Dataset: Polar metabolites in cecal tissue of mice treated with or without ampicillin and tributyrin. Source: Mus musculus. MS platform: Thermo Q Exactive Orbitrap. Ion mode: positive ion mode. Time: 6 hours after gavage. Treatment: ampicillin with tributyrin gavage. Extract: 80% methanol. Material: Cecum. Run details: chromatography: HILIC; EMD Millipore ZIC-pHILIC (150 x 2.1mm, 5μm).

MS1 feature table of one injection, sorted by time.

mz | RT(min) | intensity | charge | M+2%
346.134 | 15.64 | 9.6e4 | - | -
519.193 | 15.65 | 4.9e5 | 1 | 7
462.146 | 15.65 | 1.2e5 | 1 | -
481.214 | 15.65 | 9.2e4 | 1 | -
796.283 | 15.65 | 8.5e4 | - | -
159.076 | 15.67 | 2.9e5 | - | -
133.061 | 15.67 | 2.6e5 | - | -
252.108 | 15.67 | 2.4e5 | - | -
261.145 | 15.67 | 1.8e5 | - | -
101.071 | 15.67 | 1.8e5 | - | -
99.055 | 15.67 | 1.3e5 | - | -
87.044 | 15.67 | 1.1e5 | - | -
114.055 | 15.67 | 8.9e4 | - | -
91.058 | 15.67 | 8.4e4 | - | -
337.172 | 15.67 | 8.2e4 | - | -
242.077 | 15.67 | 7.1e4 | - | -
557.148 | 15.68 | 2.1e5 | 1 | -
468.171 | 15.68 | 7.3e4 | - | -
232.140 | 15.70 | 4.8e5 | 1 | -
158.045 | 15.70 | 2.9e5 | - | -
282.099 | 15.70 | 2.3e5 | - | -
260.155 | 15.70 | 1.7e5 | - | -
278.123 | 15.70 | 1.5e5 | - | -
129.066 | 15.70 | 1.4e5 | - | -
234.097 | 15.70 | 1.3e5 | - | -
251.150 | 15.70 | 1.2e5 | - | -
275.052 | 15.70 | 1.2e5 | - | -
328.125 | 15.70 | 1.2e5 | - | -
310.096 | 15.70 | 8.8e4 | - | -
541.174 | 15.71 | 3.6e5 | 1 | -
439.156 | 15.71 | 2.5e5 | - | -
442.192 | 15.71 | 1.5e5 | 1 | -
511.097 | 15.71 | 7.2e4 | - | -
176.055 | 15.73 | 8.5e5 | 1 | -
220.082 | 15.73 | 3.9e5 | - | -
252.073 | 15.73 | 7.5e4 | - | -
132.102 | 15.76 | 4.3e5 | - | -
289.151 | 15.76 | 2.6e5 | - | -
247.092 | 15.76 | 2.0e5 | - | -
280.103 | 15.76 | 2.0e5 | 1 | -
265.072 | 15.76 | 1.6e5 | - | -
304.150 | 15.76 | 8.5e4 | - | -
178.071 | 15.76 | 8.3e4 | - | -
247.165 | 15.76 | 7.6e4 | - | -
228.050 | 15.76 | 7.4e4 | - | -
191.111 | 15.76 | 7.2e4 | - | -
536.219 | 15.77 | 4.3e5 | 1 | 8
454.149 | 15.77 | 4.1e5 | 1 | -
508.179 | 15.77 | 1.4e5 | 1 | -
448.204 | 15.77 | 1.4e5 | 1 | -
275.135 | 15.80 | 5.2e5 | - | -
106.050 | 15.80 | 4.6e5 | - | -
306.058 | 15.80 | 2.7e5 | - | -
247.129 | 15.80 | 1.6e5 | - | -
414.161 | 15.80 | 8.6e4 | - | -
684.256 | 15.80 | 6.5e5 | 1 | 9
705.185 | 15.80 | 3.3e5 | 1 | 13
272.088 | 15.83 | 4.0e5 | 1 | -
190.047 | 15.83 | 2.3e5 | - | -
199.017 | 15.83 | 2.3e5 | - | -
345.035 | 15.83 | 1.9e5 | - | -
303.130 | 15.83 | 1.4e5 | - | -
259.092 | 15.83 | 7.3e4 | - | -
104.107 | 15.86 | 6.5e5 | - | -
249.054 | 15.86 | 4.4e5 | 1 | -
195.003 | 15.86 | 3.7e5 | - | -
140.011 | 15.86 | 3.2e5 | - | -
268.152 | 15.86 | 1.1e5 | - | -
210.977 | 15.86 | 8.4e4 | - | -
250.998 | 15.86 | 7.3e4 | - | -
446.133 | 15.86 | 1.3e5 | 1 | -
302.063 | 15.89 | 1.5e5 | - | -
188.055 | 15.89 | 1.3e5 | - | -
391.171 | 15.89 | 1.2e5 | - | -
284.053 | 15.89 | 1.2e5 | - | -
256.082 | 15.89 | 9.9e4 | - | -
497.057 | 15.90 | 7.0e4 | - | -
293.098 | 15.92 | 4.9e5 | 1 | -
79.021 | 15.92 | 4.2e5 | - | -
305.146 | 15.92 | 3.1e5 | 1 | -
333.140 | 15.92 | 1.4e5 | - | -
315.080 | 15.92 | 1.4e5 | - | -
354.139 | 15.92 | 9.0e4 | - | -
103.086 | 15.92 | 8.6e4 | - | -
204.134 | 15.92 | 8.1e4 | - | -
214.130 | 15.92 | 8.0e4 | - | -
325.043 | 15.95 | 2.4e5 | - | -
600.225 | 15.96 | 1.7e5 | 1 | -
185.128 | 15.99 | 4.6e5 | 2 | -
369.250 | 15.99 | 3.5e5 | 1 | -
260.053 | 15.99 | 2.4e5 | - | -
144.102 | 15.99 | 2.2e5 | - | -
280.674 | 15.99 | 9.7e4 | - | -
116.107 | 15.99 | 7.0e4 | - | -
450.019 | 15.99 | 1.4e5 | 1 | -
855.067 | 15.99 | 1.3e5 | 1 | 9
519.179 | 15.99 | 7.9e4 | 1 | -
465.993 | 15.99 | 7.8e4 | 1 | -
381.100 | 16.02 | 8.2e5 | 1 | -
262.103 | 16.02 | 5.8e5 | 1 | -
397.074 | 16.02 | 5.2e5 | - | -
214.647 | 16.02 | 2.0e5 | - | -
176.067 | 16.02 | 1.8e5 | - | -
381.150 | 16.02 | 1.6e5 | - | -
319.125 | 16.02 | 1.0e5 | - | -
332.145 | 16.02 | 8.1e4 | - | -
360.121 | 16.02 | 7.8e4 | - | -
152.127 | 16.05 | 1.8e5 | - | -
133.049 | 16.05 | 1.3e5 | - | -
377.148 | 16.05 | 1.0e5 | - | -
549.178 | 16.06 | 2.5e5 | 1 | 6
462.182 | 16.06 | 2.4e5 | 1 | 10
639.125 | 16.06 | 1.0e5 | 1 | -
628.257 | 16.06 | 8.0e4 | 1 | -
296.064 | 16.08 | 4.3e5 | - | -
106.050 | 16.08 | 3.1e5 | - | -
850.108 | 16.09 | 2.4e5 | 1 | 7
592.137 | 16.09 | 1.2e5 | 1 | -
716.212 | 16.09 | 8.8e4 | 1 | 7
507.101 | 16.09 | 7.4e4 | 1 | -
376.145 | 16.11 | 7.1e5 | - | -
359.118 | 16.11 | 6.2e5 | - | -
179.055 | 16.11 | 5.5e5 | 1 | -
277.139 | 16.11 | 3.5e5 | - | -
219.134 | 16.11 | 3.2e5 | - | -
197.066 | 16.11 | 2.5e5 | - | -
395.109 | 16.11 | 1.2e5 | - | -
353.134 | 16.11 | 1.2e5 | - | -
199.132 | 16.11 | 1.2e5 | - | -
324.129 | 16.11 | 1.2e5 | - | -
402.102 | 16.11 | 9.6e4 | - | -
145.061 | 16.11 | 9.2e4 | - | -
264.108 | 16.11 | 8.9e4 | - | -
204.148 | 16.11 | 7.5e4 | - | -
115.039 | 16.11 | 7.3e4 | - | -
398.078 | 16.11 | 7.2e4 | - | -
570.155 | 16.12 | 3.3e5 | 1 | 4
290.020 | 16.14 | 2.4e5 | - | -
231.988 | 16.14 | 8.9e4 | - | -
298.103 | 16.14 | 7.0e4 | - | -
845.151 | 16.15 | 4.0e5 | 1 | 6
819.125 | 16.15 | 1.5e5 | 1 | 16
656.098 | 16.15 | 1.3e5 | 1 | -
483.046 | 16.15 | 1.3e5 | 1 | -
213.040 | 16.17 | 6.0e5 | - | -
343.113 | 16.17 | 3.7e5 | - | -
205.155 | 16.17 | 3.5e5 | - | -
249.999 | 16.17 | 2.5e5 | - | -
216.014 | 16.17 | 1.8e5 | - | -
194.032 | 16.17 | 1.8e5 | - | -
195.017 | 16.17 | 1.5e5 | - | -
133.074 | 16.17 | 9.5e4 | - | -
138.055 | 16.17 | 9.2e4 | - | -
122.995 | 16.17 | 8.7e4 | - | -
519.127 | 16.18 | 3.0e5 | 1 | 4
445.061 | 16.18 | 2.7e5 | 1 | -
507.134 | 16.18 | 2.0e5 | 1 | 4
661.164 | 16.18 | 1.3e5 | 1 | -
461.035 | 16.18 | 1.1e5 | 1 | -
616.046 | 16.18 | 7.6e4 | 1 | -
625.116 | 16.18 | 7.4e4 | 1 | -
204.087 | 16.20 | 5.8e5 | 1 | -
301.152 | 16.20 | 3.2e5 | - | -
235.092 | 16.20 | 3.0e5 | - | -
234.025 | 16.20 | 3.0e5 | - | -
130.086 | 16.20 | 2.9e5 | - | -
261.119 | 16.20 | 2.4e5 | - | -
325.102 | 16.20 | 2.2e5 | - | -
72.978 | 16.20 | 2.0e5 | - | -
247.129 | 16.20 | 2.0e5 | - | -
209.139 | 16.20 | 1.1e5 | - | -
150.034 | 16.20 | 7.9e4 | - | -
168.066 | 16.20 | 7.0e4 | - | -
450.128 | 16.21 | 7.8e5 | 1 | 3
596.240 | 16.21 | 3.2e5 | 1 | 7
664.172 | 16.21 | 2.2e5 | 1 | 11
535.095 | 16.21 | 1.6e5 | 1 | -
826.191 | 16.21 | 1.1e5 | 1 | 13
349.054 | 16.23 | 7.3e5 | 1 | -
324.059 | 16.23 | 6.7e5 | 1 | -
137.046 | 16.23 | 4.0e5 | - | -
112.050 | 16.23 | 3.4e5 | - | -
74.060 | 16.23 | 2.9e5 | - | -
292.103 | 16.23 | 1.7e5 | - | -
343.123 | 16.23 | 1.2e5 | - | -
152.127 | 16.23 | 9.9e4 | - | -
323.109 | 16.23 | 7.9e4 | - | -
560.091 | 16.24 | 4.9e5 | 1 | 4
564.098 | 16.24 | 3.8e5 | 1 | 4
775.134 | 16.24 | 1.9e5 | 1 | -
483.122 | 16.24 | 1.4e5 | 1 | 9
500.138 | 16.24 | 1.2e5 | 1 | -
771.126 | 16.24 | 8.8e4 | 1 | -
635.229 | 16.24 | 8.6e4 | 1 | -
146.027 | 16.27 | 8.4e5 | 1 | -
292.114 | 16.27 | 3.1e5 | - | -
72.977 | 16.27 | 2.7e5 | - | -
138.112 | 16.27 | 9.5e4 | - | -
705.119 | 16.27 | 9.0e4 | 1 | -
137.610 | 16.30 | 7.2e5 | - | -
